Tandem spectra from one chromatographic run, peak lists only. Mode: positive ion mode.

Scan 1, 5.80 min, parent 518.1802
172.0384:5 202.0833:6 215.0569:20 216.0588:7 230.0863:4 243.0583:6 243.1012:4 258.0768:75 259.0910:17 265.0835:4 273.0592:4 284.0619:4 286.0719:87 287.0750:16 500.1667:6 518.1818:100

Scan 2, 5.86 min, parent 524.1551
165.0917:4 167.0685:5 183.0517:3 199.0633:4 201.0376:3 228.0625:3 229.0754:5 235.0633:4 244.0547:15 257.0689:31 258.0748:20 259.0749:4 265.0848:28 266.0837:5 267.0983:13 272.0543:26 273.0595:10 274.0740:4 281.0812:22 282.0855:4 286.0722:3 299.0881:4 367.1492:3 371.2083:3 376.0731:4 387.1112:4 393.0782:3 405.1208:4 422.1385:3 462.0861:14 478.1138:10 492.5378:5 496.1006:3 496.1203:4 516.1733:3 524.1586:100

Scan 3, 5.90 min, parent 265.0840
86.0683:7 113.9608:9 123.0778:8 132.0787:10 135.1142:10 144.9776:9 163.0409:11 167.1039:8 169.0597:14 177.0464:27 179.0650:14 182.9438:12 183.0809:9 185.0116:11 186.0625:17 195.0545:15 197.0496:13 200.1086:7 200.9757:10 203.0371:18 208.0231:11 218.0846:9 220.0128:15 227.8662:8 241.0910:11 243.0703:8 265.0866:100

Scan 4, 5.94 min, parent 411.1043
119.0891:3 121.0653:3 147.0389:2 179.9713:2 183.0958:1 193.0820:2 209.0459:1 211.1361:2 212.8821:1 219.0639:2 228.0778:1 254.0679:1 277.1424:1 283.0803:2 286.0705:2 287.0770:1 290.0920:2 295.6876:2 304.0958:1 325.1115:1 342.1032:2 345.0633:1 356.1277:2 365.1511:1 381.0595:3 383.0655:2 387.1111:1 390.7995:1 394.8178:2 396.0846:2 405.1186:3 408.1049:2 409.1573:2 409.2076:3 409.2697:1 411.1072:100

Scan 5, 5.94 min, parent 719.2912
370.0448:5 389.1239:8 390.1298:6 411.1043:7 449.1343:4 463.0996:5 471.1396:5 483.1263:5 484.1373:9 485.1438:8 497.1487:5 498.1532:12 499.1628:8 500.1655:5 512.1697:22 513.1746:23 514.1849:14 515.1901:8 523.1753:6 524.1556:6 525.1744:5 531.1793:8 541.1907:4 555.1858:7 564.2024:4 601.2225:6 614.2327:8 616.1615:5 648.2395:5 673.2507:6 674.2592:21 675.2502:8 676.2571:4 701.2917:6 702.2820:7 719.2907:100

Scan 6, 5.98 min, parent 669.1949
81.0310:5 345.2414:7 411.1049:100 412.1066:20 437.1909:17 438.1956:18 439.1874:10 441.1099:10 602.2271:4

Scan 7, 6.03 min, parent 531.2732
119.0852:100 120.0884:12 133.0650:12 135.0804:5 263.1265:13 531.2739:12

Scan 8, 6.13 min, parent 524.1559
163.1553:4 178.0971:4 184.0366:5 189.0501:4 201.0404:15 216.0639:4 229.0407:5 244.0608:55 245.0642:9 254.1141:4 258.0753:20 265.0851:40 266.0903:15 267.1019:10 267.1260:4 271.0008:4 272.0568:83 273.0642:16 281.0542:5 281.0824:13 282.0829:8 284.0531:4 284.1907:7 292.0965:5 303.0929:5 308.1007:5 342.0826:5 357.1599:4 367.1695:5 383.1107:4 402.0903:5 414.1324:5 438.9163:4 463.3040:4 521.3145:6 524.1580:100

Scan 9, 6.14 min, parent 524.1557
93.9730:7 183.0422:8 229.0400:13 229.0848:15 244.0588:36 244.0995:8 245.0652:8 256.1407:9 258.0792:12 260.0956:7 265.0835:100 265.1783:10 266.0872:15 267.1014:15 272.0557:44 273.0606:8 281.0824:64 284.0956:11 293.1104:8 293.2174:7 297.1916:7 302.1903:7 329.0845:8 336.2641:34 392.0891:10 409.1064:7 411.1296:11 438.2143:8 482.1507:8 485.9680:8 498.4395:7 498.4748:8 501.4364:8 513.7631:8 521.2325:9 524.1519:83

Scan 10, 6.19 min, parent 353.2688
83.0863:16 95.0864:74 103.0746:71 110.1057:14 114.9226:13 121.1005:24 131.0832:14 135.1209:30 147.1158:17 149.1343:22 155.0942:18 159.1016:18 172.1171:14 173.1338:38 175.1308:40 176.1396:12 177.0074:14 191.0378:16 193.0893:15 214.0617:12 243.2108:38 261.2210:100 274.1653:17 279.2322:15 284.0511:23 287.0604:12 298.0727:17 313.0536:19 321.0554:13 322.1043:13 324.0989:14 339.1497:13 349.0607:25 351.2160:15 351.2401:13 353.2718:94

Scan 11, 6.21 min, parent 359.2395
84.9581:2 90.9748:2 121.1004:2 126.0669:2 133.0670:4 147.1185:2 159.1148:2 165.0206:2 171.1156:2 172.9513:2 198.0490:2 226.0888:2 233.0982:3 249.9999:2 253.1629:2 255.9678:2 257.0606:3 258.9861:2 259.0946:2 259.1613:2 265.3103:2 267.0304:2 269.0829:2 277.1359:6 293.0652:2 297.0508:2 301.0712:5 326.0689:2 327.1270:2 338.0435:2 343.0746:2 344.0925:2 354.9984:3 357.1527:3 357.2609:4 359.2422:100

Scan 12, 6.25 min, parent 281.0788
105.0630:8 117.0655:6 125.0962:10 149.1325:6 174.1327:6 184.0288:5 191.0901:8 220.2027:5 221.1210:3 225.8716:7 262.0181:6 267.0695:6 268.0410:4 279.1873:7 279.2263:3 281.0807:100

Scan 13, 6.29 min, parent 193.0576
89.9611:12 91.0556:16 107.0842:11 107.9811:4 115.0264:18 119.0182:8 120.0208:16 121.0206:14 127.0402:16 130.0742:14 133.0948:10 134.0172:35 135.0421:18 143.0264:32 152.0278:15 152.0637:6 154.0755:19 155.0485:9 160.0458:14 161.0420:20 170.0401:100 170.9540:6 172.0336:19 173.0571:12 178.0590:22 179.0489:12 184.0529:14 193.0615:40

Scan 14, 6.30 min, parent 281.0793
101.0576:9 109.0609:9 133.0520:9 180.0867:4 185.0578:9 199.0264:8 208.1214:11 223.0848:6 235.0507:3 237.1146:9 248.9862:6 251.2619:8 253.0712:9 266.0541:6 267.0534:6 278.9428:4 279.0855:5 279.1589:6 279.1766:8 279.2521:9 281.0815:100

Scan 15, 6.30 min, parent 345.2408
77.0037:29 81.0324:99 116.0696:16 125.0565:85 133.1066:21 143.0728:10 151.1107:10 155.0677:10 162.1387:10 163.1496:17 197.0880:11 213.0822:11 225.1477:13 228.0694:21 229.0515:17 229.0889:12 242.1113:12 243.1723:100 244.1723:18 264.0764:13 265.0901:12 265.2010:13 271.0989:14 271.1354:23 276.8886:10 288.9294:14 293.1399:12 305.0822:12 311.0345:14 313.0610:19 316.0905:13 325.0419:10 325.2419:15 326.2605:10 327.2611:10 343.1151:15

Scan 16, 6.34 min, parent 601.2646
115.0381:9 170.0627:5 213.0800:6 230.9957:11 239.1140:5 243.1794:13 257.0642:5 259.0920:7 272.0661:6 275.0712:5 277.1394:8 306.0364:5 308.0593:7 331.1219:7 333.0995:7 341.0565:7 343.2339:7 345.2410:39 358.1671:22 362.0999:5 363.2155:5 375.2534:100 376.2510:20 386.1110:6 387.2117:5 389.1361:6 430.5220:5 472.7131:7 487.2460:5 493.0918:5 503.2950:8 506.1570:7 519.2920:7 525.2062:5 583.2561:11 601.2712:86

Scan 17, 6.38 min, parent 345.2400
81.0295:30 93.0654:11 101.0785:10 107.0866:33 125.0571:35 126.1338:17 133.1019:16 136.0645:15 143.0650:16 144.0944:16 151.0771:24 162.9839:13 177.0530:17 179.0662:13 189.0425:10 193.0312:10 211.1630:17 217.9915:12 230.0863:12 235.1462:13 239.1746:12 243.1434:12 243.1728:100 244.1777:16 251.0604:12 266.0594:13 294.0310:11 298.9956:13 305.1417:11 312.0676:17 313.0797:13 326.1448:18 331.0822:11 343.1179:13 343.2430:55 345.2419:55

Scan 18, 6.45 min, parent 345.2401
81.0316:100 81.0678:12 93.0673:12 107.0847:21 116.0690:14 119.0911:10 121.1018:14 123.0330:12 125.0584:80 147.1210:13 150.0278:12 151.0718:14 161.1314:18 163.1537:20 171.1093:9 183.1018:14 189.0516:9 201.0502:12 201.1351:16 203.1811:15 230.0853:11 243.1737:63 247.1304:11 288.0712:9 297.0771:14 298.0756:11 303.0477:11 313.0723:12 313.1092:14 315.1131:10 323.1198:11 325.2546:10 340.0258:12 343.1172:35 343.1371:27 343.2412:25

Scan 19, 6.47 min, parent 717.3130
97.0697:5 272.0795:5 331.0414:4 386.1145:4 393.3100:4 436.2346:4 467.1458:7 469.1577:13 470.1596:12 471.1629:8 481.1494:5 483.1618:16 484.1753:12 485.1778:10 486.5816:4 491.1482:9 497.1795:26 498.1894:22 499.1869:14 500.1775:5 500.2024:5 515.1910:8 516.1978:5 571.2200:6 583.1791:4 600.2665:6 643.2462:6 645.2589:5 671.2678:12 672.2731:16 673.2784:13 674.2729:6 675.2985:5 699.2971:13 700.2938:5 717.3149:100

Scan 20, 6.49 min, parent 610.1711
147.0445:7 150.0693:7 173.0439:8 203.0328:21 216.0630:11 217.0503:19 219.0669:28 221.0399:7 244.0582:34 245.0612:7 272.0540:67 272.8876:7 273.0621:28 274.0697:33 278.0830:6 279.0872:8 281.0853:7 282.2878:6 310.1131:6 311.1048:10 323.0871:22 324.0976:6 336.1526:8 338.1147:29 339.1118:8 349.1396:96 350.1397:25 379.1106:9 383.1093:8 386.1264:7 393.1124:7 405.1333:9 495.1949:8 515.2481:6 607.1887:8 610.1678:100

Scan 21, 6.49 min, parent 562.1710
93.0674:6 201.0622:6 220.0933:8 222.0647:6 252.0647:9 254.0398:9 254.0802:6 272.0518:6 293.1054:8 296.0453:10 296.0966:8 310.1068:47 311.1150:7 319.9188:6 323.1524:10 324.1207:11 325.1201:9 333.1352:6 336.1304:9 338.1039:46 339.1114:11 340.1213:6 353.1269:9 362.0578:7 365.2270:41 366.2370:22 383.1234:6 477.2275:6 488.1358:8 518.1850:7 523.3017:6 527.0051:6 559.1435:6 559.2872:100 560.2922:45 562.1633:59

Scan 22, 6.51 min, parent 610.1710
176.9214:6 190.0627:7 197.0786:6 203.0341:13 218.0542:9 219.0650:20 244.0581:12 251.1328:7 259.0995:9 272.0558:47 273.0542:19 274.0693:27 282.0814:7 285.0410:6 285.1419:7 287.0704:6 303.0576:11 319.2026:6 323.0920:14 324.0962:7 327.1411:10 337.2765:18 338.1173:22 339.1159:9 340.1385:6 349.0647:10 349.1405:100 350.1455:21 365.1237:7 372.1045:8 382.0985:9 406.2176:7 473.1024:7 484.5848:7 607.3318:8 610.1737:49

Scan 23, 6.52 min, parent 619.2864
83.0878:9 99.0878:5 137.0981:5 152.0723:5 168.1052:4 223.1197:4 255.1312:5 265.0136:5 265.0772:10 267.0973:6 269.2093:6 280.0916:6 282.7622:6 283.0188:73 284.0197:13 285.1041:5 290.0094:4 294.0736:7 297.1125:5 324.1211:22 337.2736:27 338.2155:5 338.2738:9 350.0335:9 351.0624:4 361.2286:6 362.0709:12 376.1235:4 379.0447:5 380.0826:12 400.0778:5 476.0211:5 509.1118:6 617.2493:5 617.4416:4 619.2886:100

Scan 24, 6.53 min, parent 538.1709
185.0497:3 193.0552:3 215.0595:3 227.0583:3 228.0662:3 229.0742:3 238.0457:3 242.0813:10 243.0884:6 244.0583:4 254.0790:4 255.0485:4 257.0667:3 258.0757:23 270.0772:19 271.0831:22 272.0867:10 273.0612:7 273.0942:4 281.0760:19 286.0729:9 287.0778:4 288.0916:4 289.0916:3 291.0950:6 298.0632:4 299.0842:3 406.0906:3 416.0949:3 450.1135:4 476.1027:5 478.1086:4 492.1321:11 493.1397:3 510.1389:3 538.1699:100

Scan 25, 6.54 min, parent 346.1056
79.0540:11 98.9734:7 107.0840:9 121.1020:8 125.0577:19 136.0808:7 138.0555:11 153.0171:7 163.1188:8 176.0735:12 177.0939:8 183.1018:14 189.0148:8 199.1837:11 203.0709:5 213.0949:4 219.1472:6 229.0878:6 236.9380:7 242.1173:7 243.1214:9 243.1717:54 245.0602:7 245.1180:8 258.0617:9 259.1175:8 306.0086:5 307.1148:6 322.1079:17 330.0299:7 331.0822:7 332.0216:5 344.1129:5 344.1837:10 344.2421:16 346.1085:100

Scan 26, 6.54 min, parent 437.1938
140.0695:3 184.0268:2 196.1106:3 199.1751:2 204.9801:2 209.0792:2 229.0841:5 235.0500:2 250.0613:3 251.0705:2 254.1094:2 281.1117:2 301.2128:2 304.1074:2 305.1502:2 310.0708:2 316.0434:2 321.9897:2 333.0261:2 336.1587:3 337.1240:2 375.1492:2 376.0361:3 389.1224:4 391.1469:4 396.1431:6 398.0987:2 415.2064:3 416.0955:3 417.2632:3 421.1636:2 423.2148:2 427.1361:3 435.2141:2 435.2612:4 437.1970:100

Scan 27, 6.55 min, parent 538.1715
151.0448:9 194.0574:8 195.1015:5 229.0833:4 237.1238:4 242.0807:7 254.0736:4 256.0718:4 258.0763:29 259.0764:4 259.1062:4 266.0856:4 270.0754:14 271.0857:16 271.1463:5 272.0915:14 273.0617:4 273.0968:10 281.0790:31 282.0815:5 286.0714:21 299.0930:14 313.2440:4 324.1253:12 331.0520:4 332.0354:4 355.0743:4 379.1591:5 386.1187:4 390.1060:4 479.2001:4 492.1267:7 494.7632:4 510.1514:5 511.1477:4 538.1710:100

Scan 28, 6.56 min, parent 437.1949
89.0567:6 121.1003:6 123.1175:6 125.9848:5 144.0399:6 159.0398:6 167.0083:6 173.0478:6 192.1051:6 213.0381:6 229.0855:14 251.1244:9 262.9407:7 265.0892:7 269.2043:6 272.0474:9 275.0656:5 293.2158:6 323.0756:6 332.0230:8 334.0135:5 335.1515:6 338.1030:33 345.2378:6 353.1700:6 359.1700:6 362.1852:7 387.0540:7 396.1453:26 397.0321:6 404.8732:12 410.1028:6 419.2325:5 434.2767:7 435.2692:12 437.1978:100

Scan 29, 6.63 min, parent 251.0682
83.0850:40 91.0391:54 130.0714:43 134.0078:62 135.0456:50 137.0921:42 138.9079:68 142.0092:58 147.1203:50 152.0484:46 156.0276:44 159.0087:53 167.2070:42 173.0627:35 177.0236:43 177.1375:56 183.0651:37 187.1141:49 194.0983:54 194.9749:44 195.0551:40 197.0123:31 212.1151:37 216.0568:93 217.1609:37 218.0950:60 221.0126:31 228.0815:64 231.0628:47 237.0683:53 238.9506:62 248.0801:100 249.0784:49

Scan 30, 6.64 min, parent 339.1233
177.0174:5 177.0562:9 219.0645:85 220.0684:7 310.0733:6 337.2717:6 339.1261:100

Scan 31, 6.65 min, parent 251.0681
83.0839:6 95.0873:7 97.9898:8 123.0441:4 144.0621:7 152.8916:8 167.0712:6 171.0454:5 173.0282:6 177.0528:7 178.0880:7 186.9486:5 191.0468:7 198.0970:9 204.9572:5 207.0536:8 211.1480:4 216.0496:8 218.0911:6 219.0690:11 222.9483:7 227.0636:4 229.0812:4 239.0336:7 248.0612:3 249.1463:7 251.0683:100

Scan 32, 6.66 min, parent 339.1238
107.0485:6 109.0987:5 111.0422:6 123.1143:5 125.0232:6 145.0629:5 147.0439:8 163.1159:8 207.2533:6 211.1483:8 214.1939:5 217.0433:5 219.0654:100 220.0683:8 220.1847:6 222.0970:5 229.0759:6 236.0753:5 237.1436:5 242.0782:10 257.0702:16 271.1824:6 273.0512:7 282.0694:7 284.0914:8 293.1837:6 305.2176:9 306.1037:6 310.0675:19 310.1084:7 310.1529:5 315.1037:5 323.1091:12 324.1067:16 333.0810:7 337.0999:7

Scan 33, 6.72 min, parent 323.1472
109.1000:5 122.0386:5 135.0524:4 163.1451:4 172.0803:4 192.0780:5 213.0570:7 217.9924:4 227.0691:9 233.0372:5 239.0576:4 241.0497:7 242.0474:7 252.0615:8 253.0870:4 255.0619:6 256.0539:6 268.0349:8 268.0623:9 271.1074:6 276.0692:6 276.0899:4 281.0808:55 282.0776:7 290.0743:6 292.1039:7 294.0776:91 294.1187:5 295.0783:37 295.1198:5 299.0891:15 306.0977:9 308.0995:8 309.1028:12 321.2079:9 323.1464:100

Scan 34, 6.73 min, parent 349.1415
79.0556:4 89.0593:11 106.0890:5 121.0261:4 133.1088:5 135.0434:5 139.0724:4 141.1603:6 163.0137:7 163.0908:5 168.0467:5 175.0447:5 195.1252:8 220.0384:4 228.0771:4 235.1499:4 245.0806:4 247.0407:6 263.1224:6 267.1660:4 283.1304:6 286.9883:4 289.0185:4 293.1190:4 301.1471:5 306.0954:5 309.0736:6 312.2875:7 313.2969:5 314.2354:5 325.0994:5 329.2774:4 335.2799:25 347.1342:5 347.2274:5 349.1428:100

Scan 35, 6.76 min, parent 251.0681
111.0420:10 123.0415:6 124.1181:6 145.0158:7 155.9756:8 161.1005:10 187.0290:8 188.0286:11 189.0443:7 204.1350:9 205.0839:8 209.1100:5 211.0094:7 235.1617:8 251.0687:100

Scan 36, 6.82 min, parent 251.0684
133.1047:9 135.1182:6 151.1094:6 173.0958:5 193.1611:6 205.0178:5 217.1695:7 223.0845:7 226.0623:4 243.1418:7 249.1859:5 251.0692:100

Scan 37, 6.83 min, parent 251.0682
107.0245:8 161.0662:9 166.0816:11 193.0843:6 196.0648:6 203.0835:8 207.0501:6 226.0211:10 233.0682:5 234.2329:7 238.1085:12 249.1832:7 251.0690:100

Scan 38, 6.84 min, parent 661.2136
399.1446:14 400.1512:42 401.1544:13 414.1669:17 429.1850:28 430.1949:13 431.1913:14 444.1388:14 455.1685:19 458.1545:14 472.1732:14 473.1856:19 483.1655:25 484.1703:14 501.1727:29 511.1833:12 528.1574:13 530.2145:18 531.2112:14 539.1903:34 540.1940:12 541.1779:13 557.2028:24 558.2110:18 570.1747:13 574.2042:93 575.2116:39 576.2046:29 615.2136:35 616.2090:23 617.2205:35 618.2283:13 643.2047:74 644.2073:42 645.2041:25 661.2170:100

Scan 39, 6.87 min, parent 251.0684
161.0617:7 165.0560:4 175.0794:7 177.0468:4 179.0791:3 194.0916:6 195.0614:20 196.8695:3 232.0624:5 251.0678:100

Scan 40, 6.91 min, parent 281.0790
97.9898:7 101.0586:18 107.0844:14 135.1160:12 138.0612:14 149.0293:6 150.0513:22 164.9851:12 166.0973:5 171.0786:12 177.0581:15 189.0882:13 201.0878:16 205.1983:9 213.0576:10 217.1227:13 219.2706:25 224.0668:16 232.0095:9 238.8868:19 243.1287:22 250.0210:13 259.0970:12 269.1578:15 270.0701:6 279.2355:15 281.0803:100

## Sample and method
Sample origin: Citrus sinensis
MS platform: maXis 4G
Preparation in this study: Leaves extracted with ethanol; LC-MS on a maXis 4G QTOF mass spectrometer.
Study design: Leaf tissue of sweet orange trees from orchards was profiled by untargeted metabolomics. Trees include huanglongbing (greening) affected trees and survivor trees with modest decline.
Extract: ethanol
Material: leaf
Method: maXis 4G LC-MS
Title: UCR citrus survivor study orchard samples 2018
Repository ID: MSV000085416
